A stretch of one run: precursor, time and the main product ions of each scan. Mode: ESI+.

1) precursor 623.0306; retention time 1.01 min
623.029   100
540.002   79
498.907   49
558.000   42
541.021   42
268.908   39
342.344   38
475.992   36
478.053   36
411.992   34
564.157   33
530.680   33
299.076   31
345.929   31

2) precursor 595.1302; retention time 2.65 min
152.057   100
136.062   74
216.085   19
118.883   16
204.097   15
345.149   15
593.297   14
583.701   13
163.053   12
492.063   12
514.825   12
343.166   12
417.941   11
225.089   11

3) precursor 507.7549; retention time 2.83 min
286.139   100
195.084   46
116.072   37
383.190   36
287.140   29
178.063   28
365.154   28
438.235   23
171.077   21
117.076   21
365.688   21
167.093   21
173.089   18
384.199   18

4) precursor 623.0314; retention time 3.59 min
623.038   100
540.000   47
540.998   27
605.545   27
136.059   25
114.054   24
393.957   24
387.205   23
478.004   22
157.978   22
399.131   22
170.131   21
204.080   21
426.075   21

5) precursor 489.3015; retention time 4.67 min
489.298   100
413.259   66
470.283   34
452.275   19
471.301   19
414.255   17
467.164   13
111.081   12
445.175   12
412.364   11
472.252   11
119.082   10
226.178   10
341.393   10

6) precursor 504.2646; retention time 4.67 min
504.262   100
95.091   19
103.061   15
262.136   14
488.331   13
176.080   13
281.161   13
222.145   13
260.048   12
375.217   12
387.201   12
229.030   12
123.116   11
468.231   11

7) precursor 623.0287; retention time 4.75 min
623.035   100
455.982   51
568.321   34
102.066   33
124.074   33
476.010   33
146.084   32
159.072   32
453.256   31
328.026   30
540.005   30
296.867   28
409.254   28
168.066   27

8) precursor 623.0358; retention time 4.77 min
623.029   100
437.205   44
540.005   33
429.101   24
520.796   22
226.133   21
365.110   21
137.058   20
133.087   19
164.921   19
413.977   19
512.227   19
541.229   19
229.156   18

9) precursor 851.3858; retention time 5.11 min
437.195   100
439.189   27
517.118   24
120.086   20
214.111   20
444.202   18
263.064   17
735.141   17
455.209   16
527.060   16
446.912   16
132.995   15
290.053   15
158.962   14

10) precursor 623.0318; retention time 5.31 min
623.034   100
282.275   43
539.997   42
205.121   33
265.144   31
499.347   30
213.123   29
256.881   26
620.427   26
144.073   26
173.073   25
441.145   25
220.127   24
283.275   24

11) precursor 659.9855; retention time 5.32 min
244.261   100
245.267   34
437.198   30
303.229   28
243.294   17
271.195   16
321.171   15
412.784   15
437.300   15
119.089   14
438.199   13
140.067   13
203.172   13
363.054   13

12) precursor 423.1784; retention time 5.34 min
142.937   100
240.145   14
254.162   11
339.222   11
145.101   11
337.201   11
377.145   11
364.248   10
338.999   10
258.157   10
238.935   9
381.003   9
195.136   9
273.124   9

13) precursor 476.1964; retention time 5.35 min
337.207   100
338.212   17
355.216   15
319.195   14
195.958   11
119.089   9
357.260   9
439.147   8
182.033   8
309.929   7
324.987   7
241.055   7
288.288   7
125.060   7

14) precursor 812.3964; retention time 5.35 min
303.228   100
417.158   36
304.230   24
437.197   19
435.168   17
298.273   15
299.273   15
281.248   13
418.161   12
439.145   9
141.087   7
178.205   7
139.150   7
153.161   6

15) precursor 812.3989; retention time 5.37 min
303.228   100
417.163   97
281.250   24
304.237   24
298.273   20
436.187   14
423.179   13
299.197   12
435.161   11
439.142   11
555.421   11
286.776   10
365.076   10
283.263   9

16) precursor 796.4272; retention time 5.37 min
303.227   100
417.154   35
419.241   23
305.230   17
438.200   16
321.243   16
179.138   15
316.317   14
416.160   13
437.197   13
543.058   12
417.361   12
653.979   12
369.961   11

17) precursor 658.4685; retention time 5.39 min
244.263   100
245.267   21
437.194   11
303.230   11
468.219   11
262.881   10
304.276   10
288.302   9
447.141   9
198.052   9
162.037   8
270.270   8
358.972   8
527.263   8

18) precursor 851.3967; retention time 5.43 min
437.192   100
438.201   26
439.192   16
227.063   12
198.135   10
426.748   10
152.086   10
280.188   10
135.110   8
377.055   7
474.137   7
702.859   7
351.195   7
440.118   7

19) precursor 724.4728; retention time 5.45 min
437.192   100
438.201   39
437.250   15
310.304   9
179.031   9
415.729   8
215.060   8
287.294   8
215.124   7
352.429   7
333.187   7
318.842   7
279.231   6
455.140   6

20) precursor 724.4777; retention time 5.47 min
437.194   100
438.195   28
439.195   16
437.262   7
174.008   6
371.771   6
565.169   5
311.201   5
421.235   5
438.334   5
233.082   5
310.268   5
311.270   5
438.652   5

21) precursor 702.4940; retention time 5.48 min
288.287   100
289.293   22
286.277   12
437.196   7
409.873   7
586.899   6
220.206   6
287.280   6
262.307   6
195.956   5
286.876   5
293.196   5
288.191   5
288.340   5

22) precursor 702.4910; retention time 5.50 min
288.289   100
289.293   36
453.171   15
288.230   14
437.213   13
290.292   11
164.931   10
195.117   9
495.035   9
303.229   9
587.949   9
381.135   9
438.208   9
643.997   8

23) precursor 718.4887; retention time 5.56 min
304.285   100
305.285   42
437.189   23
438.193   14
633.198   13
224.239   11
259.238   11
229.147   11
415.216   11
184.077   11
560.807   10
455.179   9
307.300   9
657.240   9

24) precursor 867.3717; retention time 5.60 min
453.168   100
454.170   40
455.171   10
456.164   4

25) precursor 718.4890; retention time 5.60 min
304.284   100
305.286   25
437.195   15
302.267   8
438.196   5
437.257   4

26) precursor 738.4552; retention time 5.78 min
437.193   100
438.195   42
439.201   14
125.004   8
581.287   8
326.232   7
227.166   7
520.918   7
218.082   7
210.153   7
324.241   7
411.186   6
266.194   6
412.158   6

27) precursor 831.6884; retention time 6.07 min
184.073   100
185.074   18
332.172   12
373.779   12
104.054   12
183.910   11
813.692   11
227.196   10
370.037   10
104.098   9
159.007   9
215.142   9
477.299   9
502.997   9

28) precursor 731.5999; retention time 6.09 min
184.074   100
339.304   20
403.161   18
251.161   17
205.150   17
120.988   16
677.064   14
366.898   13
141.069   13
298.926   13
360.925   12
417.243   12
437.197   12
440.182   12

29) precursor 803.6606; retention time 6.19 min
184.073   100
185.072   19
419.205   15
175.035   12
201.171   11
127.008   10
785.643   10
185.114   10
313.962   10
405.935   10
95.969   10
439.418   10
672.214   10
476.269   10

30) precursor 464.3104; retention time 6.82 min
123.114   100
164.922   83
129.141   82
215.133   79
292.003   74
313.173   74
184.079   70
174.148   69
97.102   68
121.069   67
238.027   67
243.031   67
337.172   67
446.347   65

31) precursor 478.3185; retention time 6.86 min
478.323   100
171.138   19
219.093   18
379.329   18
100.024   17
265.144   17
336.865   16
287.074   16
210.095   16
269.222   15
109.058   15
252.219   15
321.178   15
339.299   15

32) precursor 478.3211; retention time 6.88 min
478.321   100
327.939   9
292.261   7
191.183   7
429.430   7
112.088   7
476.269   7
267.161   7
288.238   7
121.060   6
274.910   6
309.180   6
143.106   6
360.343   6

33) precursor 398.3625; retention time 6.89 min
309.276   100
310.284   31
298.276   19
133.066   17
135.110   17
242.176   16
149.127   15
124.997   15
339.211   15
124.086   14
129.098   14
338.194   14
101.025   13
186.083   13

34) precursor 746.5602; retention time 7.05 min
184.073   100
204.103   15
630.829   13
282.276   13
122.092   12
744.604   12
389.187   11
217.073   11
271.267   11
119.093   10
418.030   10
353.210   10
603.526   10
177.108   9

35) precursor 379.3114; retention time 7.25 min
379.310   100
107.089   25
185.136   14
319.091   14
265.209   14
121.098   13
243.049   13
130.064   11
182.086   11
95.087   11
134.084   11
357.226   11
343.206   10
107.044   10

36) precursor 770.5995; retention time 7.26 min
184.072   100
264.271   26
184.117   17
400.161   16
321.246   15
629.596   15
395.249   15
350.280   15
382.347   14
204.097   13
389.305   13
433.261   13
661.022   13
211.042   13

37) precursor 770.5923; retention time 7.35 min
184.073   100
185.072   16
184.101   15
280.152   12
155.076   11
126.055   10
401.307   10
366.136   10
137.130   10
447.931   10
221.110   9
270.319   9
279.045   9
420.925   9

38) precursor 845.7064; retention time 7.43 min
184.072   100
185.076   15
204.087   14
661.622   12
186.079   10
506.331   9
127.144   8
663.594   7
843.729   7
184.110   7
133.068   7
705.644   7
309.187   7
518.471   7

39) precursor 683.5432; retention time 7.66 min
353.265   100
354.270   23
351.245   13
618.419   7
355.266   6
351.873   5
572.993   5
173.107   5
354.331   5
399.016   5
227.166   5
373.183   5
183.215   5
443.247   5

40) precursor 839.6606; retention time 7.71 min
184.072   100
579.527   29
781.593   23
839.664   22
780.568   16
654.613   15
405.024   14
203.104   13
145.842   13
778.645   13
125.006   13
364.760   12
337.213   12
133.084   12

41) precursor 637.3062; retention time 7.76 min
581.244   100
525.181   38
582.254   35
637.313   27
384.214   23
273.137   21
394.085   18
393.081   17
583.253   17
189.166   16
385.799   15
184.060   13
336.993   13
135.078   13

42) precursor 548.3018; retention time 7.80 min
119.086   100
263.129   33
135.083   19
503.310   16
120.089   16
133.064   13
133.090   12
293.128   12
237.150   11
319.340   11
96.910   11
270.316   10
333.271   10
264.145   10

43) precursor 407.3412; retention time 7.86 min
407.338   100
184.074   45
264.275   19
125.000   14
121.066   11
226.190   10
233.036   10
337.106   9
135.087   9
195.092   8
265.264   8
180.956   8
210.098   7
143.120   7

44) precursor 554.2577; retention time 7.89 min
554.256   100
227.028   23
173.141   22
173.013   20
275.197   19
223.062   18
164.934   16
175.119   16
230.117   16
324.897   16
510.239   16
127.113   15
464.307   15
490.313   15

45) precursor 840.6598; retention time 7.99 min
184.073   100
579.533   13
201.067   10
837.663   8
637.303   8
659.274   8
202.028   7
186.111   7
201.129   7
781.584   7
471.307   7
207.129   7
164.014   7
207.996   6

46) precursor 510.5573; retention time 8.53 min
510.562   100
254.283   33
369.323   29
492.547   23
152.057   22
187.124   22
129.093   20
197.158   20
236.215   18
281.302   18
258.279   17
128.050   17
507.385   17
352.396   16

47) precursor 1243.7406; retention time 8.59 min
366.139   100
367.145   29
734.582   27
536.498   25
760.584   21
529.191   20
368.145   17
735.575   16
205.093   15
204.087   14
555.538   13
735.099   13
314.206   13
832.999   13

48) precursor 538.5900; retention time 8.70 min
538.590   100
286.309   20
397.362   17
268.291   17
521.586   16
310.243   14
283.321   13
234.099   12
138.051   12
393.815   12
258.067   12
262.110   12
287.318   11
163.144   11

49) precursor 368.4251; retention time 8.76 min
368.424   100
366.274   15
265.239   13
221.226   13
287.099   12
244.262   12
135.120   12
184.075   12
221.116   12
254.251   11
299.053   11
123.025   11
326.286   11
163.068   11

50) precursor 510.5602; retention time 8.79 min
510.565   100
492.572   27
286.307   21
234.117   15
254.281   15
508.442   12
114.084   12
228.197   12
479.541   12
240.271   11
256.856   11
433.869   10
255.284   10
142.937   10

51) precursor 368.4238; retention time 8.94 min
368.424   100
255.119   8
184.070   7
352.356   7
292.298   7
136.128   6
293.148   6
111.047   6
121.112   6
366.268   6
165.123   5
215.173   5
167.118   5
282.318   5

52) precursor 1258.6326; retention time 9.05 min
621.307   100
622.309   43
638.331   16
643.283   14
760.587   9
565.227   7
623.314   6
621.120   5
624.320   5
640.332   4
639.338   4
827.841   4
1040.926   4

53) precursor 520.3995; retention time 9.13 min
254.251   100
520.393   61
255.249   46
96.934   16
346.218   15
219.140   13
157.051   13
283.289   13
166.085   12
140.147   12
437.376   12
181.192   12
351.677   11
477.377   11

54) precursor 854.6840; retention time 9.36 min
184.073   100
783.559   16
792.576   13
431.343   13
308.189   12
154.135   12
794.601   12
140.067   11
104.109   11
551.516   11
516.374   11
463.396   10
492.394   10
579.526   10

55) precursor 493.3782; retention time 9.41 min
433.319   100
405.327   66
451.339   49
434.316   30
452.336   20
254.284   16
406.333   13
188.098   11
98.981   10
307.227   10
407.351   10
128.079   10
433.372   10
223.196   9

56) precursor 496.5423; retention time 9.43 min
496.545   100
433.326   61
478.538   47
406.330   34
268.299   30
452.333   28
254.284   25
435.319   24
241.277   23
405.327   22
434.329   22
272.295   21
480.439   21
453.343   17

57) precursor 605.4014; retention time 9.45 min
605.400   100
545.382   43
207.059   38
493.267   29
225.075   26
268.294   17
603.420   17
149.067   16
226.125   16
300.154   16
133.062   15
226.088   15
253.162   15
299.152   15

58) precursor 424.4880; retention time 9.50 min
424.486   100
137.100   14
98.098   13
184.075   13
186.224   12
183.124   12
251.082   12
151.144   12
395.180   12
107.085   11
141.093   11
173.131   10
330.165   10
422.482   10

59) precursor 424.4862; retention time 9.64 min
424.485   100
107.088   17
181.157   16
146.982   16
221.222   16
109.100   15
148.083   15
124.121   15
268.264   15
101.055   13
307.327   13
121.097   13
245.120   13
184.071   12

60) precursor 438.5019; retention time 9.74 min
438.507   100
109.114   8
436.490   7
242.282   7
130.118   6
243.278   6
215.270   6
270.312   5
207.204   5
214.244   5
396.424   5
285.273   5
123.113   5
132.100   5

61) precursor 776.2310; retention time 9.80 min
184.073   100
355.068   92
371.098   55
429.088   38
372.102   35
357.073   33
445.116   30
149.047   29
359.032   28
430.089   27
223.065   25
285.009   22
510.563   21
503.113   20

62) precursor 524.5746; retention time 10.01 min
524.575   100
254.284   46
283.265   33
522.597   28
282.312   26
226.881   19
270.279   19
95.087   19
348.050   19
506.543   18
268.303   18
508.565   18
165.161   16
100.987   15

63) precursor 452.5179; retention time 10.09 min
452.522   100
242.282   14
450.333   12
95.086   12
191.140   11
111.117   11
120.992   10
257.306   10
310.333   10
285.340   10
421.444   10
130.096   9
405.348   9
228.256   9

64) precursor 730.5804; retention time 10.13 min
184.073   100
532.506   53
550.513   47
264.266   35
438.493   30
533.511   22
534.516   21
265.272   19
227.235   18
520.521   18
261.172   17
277.143   17
309.311   17
253.279   16

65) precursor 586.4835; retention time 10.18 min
586.483   100
255.231   10
583.465   8
241.256   8
192.101   8
288.328   7
232.159   7
163.008   7
166.095   7
544.478   7
546.373   7
97.098   7
180.183   7
283.264   7

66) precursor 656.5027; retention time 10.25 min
225.075   100
243.086   24
207.063   21
179.068   13
317.203   11
164.007   11
260.165   11
189.051   9
656.493   8
264.120   8
226.077   8
549.322   7
203.152   7
369.356   7

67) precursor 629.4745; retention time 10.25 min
629.469   100
166.097   16
373.240   16
182.091   14
305.236   13
366.341   12
582.446   12
133.087   12
315.012   11
145.098   11
251.219   11
559.469   11
184.130   11
470.421   11

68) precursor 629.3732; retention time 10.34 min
629.373   100
317.209   5
313.274   3
609.421   3
189.023   3
627.453   3
294.215   2
553.338   2
277.225   2
343.232   2
541.793   2
293.206   2
506.886   2
297.020   2

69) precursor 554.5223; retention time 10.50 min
264.268   100
270.278   42
252.267   33
282.278   33
311.294   30
282.314   23
265.271   15
254.279   14
492.556   11
312.304   11
551.632   11
552.616   10
298.312   10
226.248   9

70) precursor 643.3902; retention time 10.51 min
643.395   100
576.499   62
577.497   26
511.491   18
285.280   16
125.128   16
258.216   16
305.252   16
575.572   15
511.306   15
285.196   15
512.579   15
133.083   14
326.294   14

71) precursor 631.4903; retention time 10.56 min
631.491   100
124.092   21
313.276   21
319.225   14
629.557   14
290.754   13
283.265   13
123.122   11
133.084   11
268.150   11
361.348   10
195.114   10
582.511   10
628.520   10

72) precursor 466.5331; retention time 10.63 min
466.533   100
464.518   17
242.284   12
244.261   12
287.176   10
123.115   9
109.099   9
104.980   8
451.456   8
254.244   8
178.135   7
186.213   7
214.270   7
421.312   7

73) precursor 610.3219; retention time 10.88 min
355.150   100
239.146   41
356.151   33
283.327   32
299.129   28
221.135   23
167.091   21
285.070   20
281.115   16
520.698   15
357.147   15
255.293   12
373.170   11
168.092   11

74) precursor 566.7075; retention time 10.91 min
300.334   100
282.314   76
564.587   55
264.305   49
279.140   48
520.656   47
198.246   45
268.336   44
563.482   43
521.491   41
563.624   40
286.340   39
287.020   38
431.482   37

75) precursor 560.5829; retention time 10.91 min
560.584   100
185.163   10
557.571   10
308.336   8
512.527   8
111.103   8
255.272   8
158.990   8
309.359   8
441.365   8
427.305   8
558.581   8
283.318   7
359.235   7

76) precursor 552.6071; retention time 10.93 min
550.628   100
282.313   94
311.295   79
254.287   62
492.555   39
283.323   34
312.297   31
226.254   28
264.271   24
510.548   23
271.282   22
281.955   21
268.299   21
320.306   20

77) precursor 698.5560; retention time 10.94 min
560.499   100
253.069   77
181.052   49
561.512   44
209.082   24
309.138   24
327.140   24
235.059   23
254.073   21
162.994   20
311.297   18
271.093   16
310.125   16
226.058   15

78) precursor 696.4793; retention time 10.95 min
560.504   100
253.074   53
561.509   37
562.507   27
560.587   22
510.571   21
181.049   21
209.080   21
253.122   16
466.533   16
118.087   15
233.153   15
235.055   14
205.105   14

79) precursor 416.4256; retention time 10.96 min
416.430   100
292.783   13
384.930   12
120.087   10
245.168   10
414.364   8
365.381   8
391.931   7
167.156   7
375.165   7
210.085   7
414.201   6
378.406   6
161.135   6

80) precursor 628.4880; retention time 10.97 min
560.500   100
561.503   44
562.507   14
560.583   6
424.440   6
174.160   5
560.640   5
492.561   5
625.551   5
411.364   5
286.317   5
377.234   5
228.783   5
254.282   4

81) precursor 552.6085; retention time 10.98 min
282.312   100
270.281   68
254.283   65
311.297   46
550.628   40
552.606   39
255.290   39
492.551   37
464.523   34
258.283   32
510.558   30
283.323   28
264.265   25
312.297   25

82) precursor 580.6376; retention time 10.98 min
264.267   100
282.314   43
254.286   41
255.289   14
252.267   13
264.303   12
520.589   11
283.285   10
539.611   10
538.588   10
383.409   9
492.549   9
139.137   9
149.134   9

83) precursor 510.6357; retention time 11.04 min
254.319   100
282.352   64
258.323   52
252.286   36
229.097   34
240.301   31
268.336   26
95.099   25
139.164   24
314.387   24
125.161   21
496.171   21
120.892   21
461.101   21

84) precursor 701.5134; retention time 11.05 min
685.534   100
701.507   50
686.552   21
686.127   16
607.469   15
133.111   14
368.263   14
682.715   13
562.587   12
162.073   12
340.336   12
685.653   12
457.255   12
641.568   11

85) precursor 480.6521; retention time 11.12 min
480.651   100
109.122   11
223.225   10
123.144   10
169.199   10
445.505   10
345.415   9
149.066   9
292.228   9
124.113   9
265.243   9
441.431   9
315.345   8
273.290   8

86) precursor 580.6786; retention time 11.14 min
282.333   100
254.303   75
492.585   38
283.333   33
520.611   30
524.610   20
296.345   19
313.183   18
268.317   18
521.620   17
578.561   17
422.510   15
310.369   14
269.172   14

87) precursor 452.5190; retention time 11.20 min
452.519   100
200.763   21
135.119   20
235.089   17
228.278   16
315.188   16
364.396   15
162.054   14
200.200   14
286.280   14
177.047   13
237.227   13
213.010   12
209.151   12

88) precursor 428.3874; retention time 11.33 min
428.388   100
391.359   12
95.083   9
107.083   9
169.153   8
280.695   8
255.190   8
351.394   8
147.054   8
162.017   8
280.333   8
222.217   7
311.282   7
387.257   7

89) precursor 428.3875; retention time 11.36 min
428.391   100
232.222   17
210.088   11
139.142   11
176.086   11
389.243   10
388.181   10
153.061   10
292.096   10
149.035   9
367.043   9
391.360   9
271.298   9
385.304   9

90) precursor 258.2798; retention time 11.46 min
175.064   100
188.069   35
146.064   23
119.072   17
186.056   16
201.119   11
131.066   11
182.092   10
143.093   10
144.083   10
172.116   10
176.074   10
190.105   10
130.064   10

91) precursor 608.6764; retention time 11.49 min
282.320   100
283.268   67
520.582   32
284.275   24
268.303   21
311.297   18
255.231   17
283.319   16
538.613   14
606.550   13
521.585   12
288.275   12
255.262   11
183.050   10

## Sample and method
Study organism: Pseudomonas aeruginosa group
Acquired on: maXis
Study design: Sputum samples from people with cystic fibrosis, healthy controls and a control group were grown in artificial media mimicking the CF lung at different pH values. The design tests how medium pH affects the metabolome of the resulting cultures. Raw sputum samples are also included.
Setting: pH 6.5
Health: cystic fibrosis
Material: sputum culture in artificial CF medium
Study: WinCF pH Experiments
